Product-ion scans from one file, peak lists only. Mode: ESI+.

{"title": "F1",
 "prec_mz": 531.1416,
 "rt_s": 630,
 "mzs": [405.135,285.092],
 "intensities": [999,58]}

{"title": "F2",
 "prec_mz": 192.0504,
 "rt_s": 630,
 "mzs": [184.060,166.050,148.039],
 "intensities": [425,999,85]}

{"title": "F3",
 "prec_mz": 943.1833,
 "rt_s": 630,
 "mzs": [523.047,398.032,273.018,148.004],
 "intensities": [97,426,999,736]}

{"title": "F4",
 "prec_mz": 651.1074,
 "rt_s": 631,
 "mzs": [294.101,293.098,247.092,161.064,160.060,132.066],
 "intensities": [52,930,46,32,999,149]}

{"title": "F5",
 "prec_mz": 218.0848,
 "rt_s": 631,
 "mzs": [205.118,160.060,116.070],
 "intensities": [999,95,33]}

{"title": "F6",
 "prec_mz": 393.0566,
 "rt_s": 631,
 "mzs": [337.048,309.054,283.074,265.064],
 "intensities": [999,112,36,84]}

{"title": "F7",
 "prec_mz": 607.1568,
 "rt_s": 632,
 "mzs": [455.024,396.986,239.064,228.743],
 "intensities": [118,49,999,33]}

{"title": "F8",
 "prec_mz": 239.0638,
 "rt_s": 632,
 "mzs": [224.128,165.054,147.044,123.044,119.049],
 "intensities": [285,999,342,528,194]}

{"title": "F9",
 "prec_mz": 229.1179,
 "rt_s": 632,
 "mzs": [219.178,213.215,213.159,213.113,213.099,213.064,170.117],
 "intensities": [31,125,40,999,548,452,30]}

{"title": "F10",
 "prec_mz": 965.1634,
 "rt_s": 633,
 "mzs": [361.920,332.894,263.943,234.917,165.967,136.940],
 "intensities": [93,35,719,380,999,174]}

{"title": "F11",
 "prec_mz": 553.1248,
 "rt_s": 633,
 "mzs": [419.176,320.866,286.139,243.097],
 "intensities": [314,48,999,59]}

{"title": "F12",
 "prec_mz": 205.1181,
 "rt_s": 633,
 "mzs": [194.118,193.982,135.044],
 "intensities": [999,77,144]}
